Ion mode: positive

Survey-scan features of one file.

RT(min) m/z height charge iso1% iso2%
16.79 514.410 5.4e1 - - -
16.79 718.682 4.7e1 - - -
16.79 717.529 4.7e1 - - -
16.79 706.699 4.0e1 - - -
16.79 732.706 3.7e1 - - -
16.79 705.675 3.6e1 - - -
16.79 619.563 1.0e2 - - -
16.79 443.321 8.7e1 1 47 -
16.79 461.362 8.2e1 - - -
16.79 685.554 7.4e1 - - -
16.79 749.521 5.4e1 - - -
16.79 581.455 5.4e1 - - -
16.79 833.618 4.1e1 - - -
16.79 409.348 3.5e1 - - -
16.80 520.460 1.1e2 - - -
16.80 487.371 1.0e2 - - -
16.80 744.561 9.0e1 - - -
16.80 617.557 8.2e1 - - -
16.80 617.456 7.5e1 - - -
16.80 533.349 6.1e1 - - -
16.80 397.322 5.8e1 - - -
16.80 421.338 5.8e1 - - -
16.81 700.545 1.2e2 - - -
16.81 512.400 1.2e2 - - -
16.81 560.485 1.1e2 - - -
16.81 593.554 1.1e2 - - -
16.81 539.505 9.2e1 - - -
16.81 644.591 8.8e1 - - -
16.81 467.411 7.8e1 - - -
16.81 411.352 7.7e1 - - -
16.81 710.610 6.4e1 - - -
16.81 663.450 6.4e1 - - -
16.81 422.354 5.8e1 - - -
16.82 510.484 1.3e2 1 53 -
16.82 684.562 1.2e2 - - -
16.82 850.219 1.1e2 - - -
16.82 603.526 1.0e2 - - -
16.82 674.620 1.0e2 - - -
16.82 475.375 9.2e1 - - -
16.82 517.428 8.6e1 - - -
16.82 581.563 8.6e1 - - -
16.82 852.208 7.7e1 1 63 -
16.82 490.415 7.2e1 - - -
16.82 435.350 6.3e1 - - -
16.82 713.589 5.7e1 - - -
16.82 683.569 5.7e1 - - -
16.82 403.297 5.6e1 - - -
16.82 768.637 5.6e1 - - -
16.82 369.310 4.9e1 - - -
16.82 458.348 4.4e1 - - -
16.82 358.258 3.6e1 - - -
16.82 792.637 3.5e1 - - -
16.82 871.687 3.4e1 - - -
16.82 899.725 3.3e1 - - -
16.83 498.383 1.3e2 - - -
16.83 601.494 1.2e2 - - -
16.83 629.520 9.9e1 - - -
16.83 565.528 9.5e1 - - -
16.83 788.583 6.9e1 1 58 -
16.83 486.380 5.7e1 - - -
16.83 606.266 3.6e1 - - -
16.84 591.533 1.2e2 - - -
16.84 568.456 1.0e2 - - -
16.84 851.217 9.9e1 1 72 49
16.84 583.566 8.5e1 - - -
16.84 712.604 7.8e1 - - -
16.84 481.429 7.6e1 - - -
16.84 714.550 7.3e1 - - -
16.84 102.085 7.3e1 - - -
16.84 791.573 4.6e1 - - -
16.84 589.495 1.3e2 - - -
16.84 571.457 1.2e2 - - -
16.84 549.483 1.2e2 - - -
16.84 613.500 1.0e2 - - -
16.84 415.293 9.4e1 - - -
16.84 575.501 8.6e1 - - -
16.84 476.404 6.6e1 - - -
16.84 660.471 5.8e1 - - -
16.84 661.609 5.7e1 - - -
16.84 760.545 4.8e1 - - -
16.84 349.286 4.7e1 - - -
16.84 754.623 4.6e1 - - -
16.84 420.344 3.5e1 - - -
16.85 508.469 1.3e2 - - -
16.85 496.462 1.2e2 1 52 -
16.85 495.443 1.0e2 - - -
16.85 543.430 1.0e2 - - -
16.85 547.471 9.7e1 - - -
16.85 595.572 9.4e1 - - -
16.85 518.442 9.3e1 - - -
16.85 589.508 9.3e1 - - -
16.85 641.520 8.1e1 - - -
16.85 453.393 7.1e1 - - -
16.85 511.380 4.5e1 - - -
16.85 382.317 4.3e1 - - -
16.85 195.122 4.1e1 - - -
16.86 357.257 1.2e2 - - -
16.86 508.460 1.2e2 - - -
16.86 537.501 9.7e1 - - -
16.86 465.397 9.1e1 - - -
16.86 509.468 9.0e1 - - -
16.86 381.307 5.9e1 - - -
16.86 707.474 5.3e1 - - -
16.86 541.113 5.2e1 - - -
16.87 602.538 1.3e2 - - -
16.87 593.545 1.3e2 - - -
16.87 379.293 1.1e2 - - -
16.87 441.354 1.1e2 - - -
16.87 447.351 8.8e1 - - -
16.87 518.450 8.7e1 - - -
16.87 515.408 8.1e1 - - -
16.87 381.315 7.4e1 - - -
16.87 788.590 6.2e1 - - -
16.87 474.377 5.8e1 - - -
16.87 354.279 5.5e1 - - -
16.87 745.559 5.4e1 - - -
16.87 419.316 5.1e1 - - -
16.87 407.329 4.8e1 - - -
16.87 748.539 4.6e1 - - -
16.88 648.610 1.3e2 - - -
16.88 628.535 1.3e2 - - -
16.88 698.573 1.1e2 - - -
16.88 569.455 9.5e1 - - -
16.88 545.445 8.9e1 - - -
16.88 451.379 8.5e1 - - -
16.88 489.398 8.2e1 - - -
16.88 550.166 8.0e1 - - -
16.88 540.142 7.4e1 - - -
16.88 652.646 7.3e1 - - -
16.88 369.304 5.0e1 - - -
16.88 519.131 4.8e1 - - -
16.88 433.343 4.7e1 - - -
16.88 434.357 4.2e1 - - -
16.88 527.525 3.6e1 - - -
16.89 531.420 1.2e2 - - -
16.89 459.338 9.2e1 - - -
16.89 463.380 7.8e1 - - -
16.89 609.589 7.7e1 - - -
16.89 439.373 7.6e1 - - -
16.89 516.424 7.4e1 - - -
16.89 637.608 6.9e1 - - -
16.89 725.595 6.1e1 - - -
16.89 700.658 4.3e1 - - -
16.90 584.485 1.2e2 - - -
16.90 659.515 1.1e2 - - -
16.90 392.286 1.0e2 - - -
16.90 525.493 9.3e1 - - -
16.90 595.579 9.2e1 - - -
16.90 676.634 8.7e1 - - -
16.90 654.549 8.7e1 - - -
16.90 273.163 8.5e1 - - -
16.90 595.482 8.2e1 - - -
16.90 533.465 8.1e1 - - -
16.90 533.363 5.4e1 - - -
16.90 448.368 5.3e1 - - -
16.90 625.621 4.3e1 - - -
16.90 429.304 7.3e1 - - -
16.90 653.544 5.9e1 - - -
16.90 630.461 5.8e1 - - -
16.90 408.351 5.2e1 - - -
16.90 553.423 5.1e1 - - -
16.90 470.452 4.2e1 - - -
16.90 607.260 3.5e1 - - -
16.91 670.575 1.1e2 - - -
16.91 642.543 1.1e2 - - -
16.91 452.390 1.0e2 - - -
16.91 509.460 9.4e1 - - -
16.91 217.103 7.5e1 - - -
16.91 669.553 7.4e1 - - -
16.91 403.288 6.1e1 - - -
16.91 514.396 5.8e1 - - -
16.91 426.387 5.4e1 - - -
16.91 730.682 5.0e1 - - -
16.91 421.335 5.0e1 - - -
16.91 720.691 4.8e1 - - -
16.92 605.536 1.3e2 - - -
16.92 445.305 1.3e2 - - -
16.92 758.201 1.2e2 - - -
16.92 549.497 1.1e2 - - -
16.92 493.425 1.0e2 - - -
16.92 619.571 9.2e1 - - -
16.92 680.637 8.0e1 - - -
16.92 395.323 5.3e1 - - -
16.92 500.390 4.4e1 - - -
16.92 322.289 4.4e1 - - -
16.93 588.524 1.3e2 - - -
16.93 690.645 7.6e1 - - -
16.93 597.589 6.5e1 - - -
16.93 381.309 6.3e1 - - -
16.93 761.190 5.6e1 - - -
16.94 565.518 1.3e2 - - -
16.94 557.429 1.2e2 - - -
16.94 603.522 1.2e2 - - -
16.94 644.579 1.1e2 - - -
16.94 599.489 9.0e1 - - -
16.94 464.399 8.1e1 - - -
16.94 759.382 7.3e1 - - -
16.94 583.584 5.7e1 - - -
16.94 679.653 5.3e1 - - -
16.94 804.440 5.2e1 - - -
16.94 417.306 5.0e1 - - -
16.94 474.386 3.9e1 - - -
16.95 692.399 1.4e2 - - -
16.95 702.513 1.2e2 - - -
16.95 546.478 1.2e2 - - -
16.95 734.411 1.2e2 - - -
16.95 554.539 1.2e2 - - -
16.95 496.463 1.1e2 - - -
16.95 741.449 9.9e1 - - -
16.95 455.371 9.3e1 - - -
16.95 788.459 7.9e1 - - -
16.95 686.417 7.8e1 - - -
16.95 540.422 6.2e1 - - -
16.95 737.392 6.1e1 - - -
16.95 405.302 5.9e1 - - -
16.95 408.345 5.3e1 - - -
16.95 821.488 1.2e2 - - -
16.95 822.498 1.1e2 - - -
16.95 749.462 1.0e2 - - -
16.95 754.459 9.6e1 - - -
16.95 685.409 8.9e1 - - -
16.95 581.558 8.7e1 - - -
16.95 544.460 8.6e1 - - -
16.95 307.223 6.8e1 - - -
16.95 102.091 6.2e1 - - -
16.95 661.620 5.8e1 - - -
16.96 607.556 1.3e2 - - -
16.96 624.613 1.0e2 - - -
16.96 589.520 1.0e2 - - -
16.96 837.530 1.0e2 - - -
16.96 645.384 8.8e1 - - -
16.96 577.533 8.4e1 - - -
16.96 728.424 6.5e1 - - -
16.96 1484.915 6.3e1 - - -
16.96 719.363 5.1e1 - - -
16.97 424.354 1.1e2 - - -
16.97 637.578 1.0e2 - - -
16.97 773.467 9.6e1 - - -
16.97 451.388 8.0e1 - - -
16.97 672.622 7.3e1 - - -
16.97 762.446 6.8e1 - - -
16.98 725.355 1.3e2 - - -
16.98 694.641 8.9e1 - - -
16.98 623.588 8.6e1 - - -
16.98 693.395 7.4e1 - - -
16.98 722.402 6.4e1 - - -
16.99 518.444 1.1e2 - - -
17.00 702.190 1.3e2 - - -
17.00 703.193 1.1e2 - - -
17.00 712.619 6.4e1 - - -
17.01 545.448 9.3e1 - - -
17.01 664.648 8.3e1 - - -
17.01 102.081 6.8e1 - - -
17.01 357.263 6.4e1 - - -
17.01 555.545 6.0e1 - - -
17.01 209.154 4.2e1 - - -
17.01 557.441 1.2e2 - - -
17.01 535.480 9.7e1 - - -
17.01 957.554 9.4e1 - - -
17.01 481.422 9.1e1 - - -
17.01 502.393 8.1e1 - - -
17.01 639.510 8.0e1 - - -
17.01 540.430 7.7e1 - - -
17.01 409.346 5.5e1 - - -
17.01 716.677 4.8e1 - - -
17.01 431.323 4.7e1 - - -
17.02 649.616 1.2e2 - - -
17.02 659.510 1.0e2 - - -
17.02 322.307 1.0e2 - - -
17.02 193.158 8.7e1 - - -
17.02 658.604 7.6e1 - - -
17.02 250.175 7.4e1 - - -
17.02 682.570 7.1e1 - - -
17.02 453.398 7.1e1 - - -
17.02 367.307 5.8e1 - - -
17.02 607.274 5.3e1 - - -
17.02 175.147 5.2e1 - - -
17.03 530.428 1.1e2 - - -
17.03 384.338 8.2e1 - - -
17.03 406.320 8.2e1 - - -
17.03 226.175 8.1e1 - - -
17.04 445.314 1.3e2 - - -
17.04 670.562 1.3e2 - - -
17.04 635.598 1.1e2 - - -
17.04 647.583 1.1e2 - - -
17.04 975.510 9.6e1 - - -
17.04 462.385 8.2e1 - - -
17.04 595.472 7.9e1 - - -
17.04 533.357 7.1e1 - - -
17.04 486.382 6.8e1 - - -
17.04 660.473 5.8e1 - - -
17.04 962.537 4.3e1 - - -
17.05 610.603 1.1e2 1 43 -
17.05 629.522 1.1e2 - - -
17.05 512.498 9.7e1 - - -
17.05 701.565 9.5e1 - - -
17.05 503.413 9.3e1 - - -
17.05 515.411 9.1e1 - - -
17.05 447.346 8.8e1 - - -
17.05 415.293 8.0e1 - - -
17.05 714.555 7.7e1 - - -
17.05 669.545 7.7e1 - - -
17.05 998.598 6.6e1 - - -
17.05 661.619 6.5e1 - - -
17.05 1037.611 5.2e1 - - -
17.05 434.356 5.0e1 - - -
17.05 349.286 4.0e1 - - -
17.05 472.374 3.8e1 - - -
17.06 554.534 1.3e2 - - -
17.06 493.424 1.2e2 - - -
17.06 461.361 1.2e2 - - -
17.06 647.593 1.0e2 - - -
17.06 525.497 9.8e1 - - -
17.06 509.469 9.4e1 - - -
17.06 473.360 9.4e1 - - -
17.06 596.475 8.9e1 - - -
17.06 703.523 8.5e1 - - -
17.06 1024.628 8.3e1 1 52 -
17.06 744.571 8.2e1 - - -
17.06 407.321 7.6e1 - - -
17.06 435.353 6.9e1 - - -
17.06 422.353 6.8e1 - - -
17.06 471.353 6.3e1 - - -
17.06 725.595 5.8e1 - - -
17.06 426.382 5.4e1 - - -
17.06 603.512 1.3e2 - - -
17.06 760.193 1.2e2 - - -
17.06 467.412 1.2e2 - - -
17.06 505.426 1.1e2 - - -
17.06 657.534 1.1e2 - - -
17.06 513.403 1.1e2 - - -
17.06 479.413 1.1e2 - - -
17.06 616.457 1.1e2 - - -
17.06 969.593 9.9e1 1 66 -
17.06 502.405 8.7e1 - - -
17.06 611.497 7.4e1 - - -
17.06 541.533 6.1e1 - - -
17.06 980.588 5.7e1 - - -
17.06 706.690 5.6e1 - - -
17.06 367.311 5.4e1 - - -
17.06 687.633 5.3e1 - - -
17.06 972.546 3.9e1 - - -
17.07 759.195 1.2e2 - - -
17.07 579.542 1.2e2 - - -
17.07 569.443 1.0e2 - - -
17.07 544.452 9.9e1 - - -
17.07 543.425 9.8e1 - - -
17.07 668.582 9.7e1 - - -
17.07 489.399 9.6e1 - - -
17.07 893.458 9.5e1 - - -
17.07 685.560 9.4e1 - - -
17.07 641.528 9.4e1 - - -
17.07 659.494 9.1e1 - - -
17.07 420.339 7.2e1 - - -
17.07 392.293 7.1e1 - - -
17.07 957.566 6.3e1 - - -
17.07 291.248 6.2e1 - - -
17.07 354.288 5.8e1 - - -
17.07 762.195 3.3e1 - - -
17.08 933.490 1.4e2 - - -
17.08 585.463 1.3e2 - - -
17.08 557.434 1.3e2 - - -
17.08 584.473 1.2e2 - - -
17.08 437.360 1.0e2 - - -
17.08 501.391 9.0e1 - - -
17.08 567.426 9.0e1 - - -
17.08 490.416 8.6e1 - - -
17.08 690.661 8.2e1 - - -
17.08 596.489 8.2e1 - - -
17.08 498.487 7.2e1 - - -
17.08 313.228 6.5e1 - - -
17.08 942.556 4.9e1 - - -
17.09 686.605 1.2e2 - - -
17.09 619.559 1.2e2 - - -
17.09 553.522 1.1e2 - - -
17.09 380.316 1.1e2 - - -
17.09 853.429 8.5e1 - - -
17.09 405.309 8.4e1 - - -
17.09 395.331 7.4e1 - - -
17.09 910.465 6.2e1 - - -
17.09 421.345 5.8e1 - - -
17.09 500.392 5.8e1 - - -
17.09 435.360 5.7e1 - - -
17.09 611.169 5.7e1 - - -
17.09 413.268 5.5e1 - - -
17.09 146.980 5.1e1 - - -
17.10 664.633 1.3e2 - - -
17.10 633.560 1.3e2 - - -
17.10 531.441 1.2e2 - - -
17.10 888.497 1.2e2 1 55 -
17.10 704.664 9.7e1 - - -
17.10 575.514 9.5e1 - - -
17.10 394.330 9.0e1 - - -
17.10 570.572 5.6e1 - - -
17.11 441.350 1.3e2 - - -
17.11 479.410 1.1e2 - - -
17.11 638.624 1.1e2 1 50 -
17.11 533.461 1.0e2 - - -
17.11 417.298 9.5e1 - - -
17.11 623.594 9.5e1 - - -
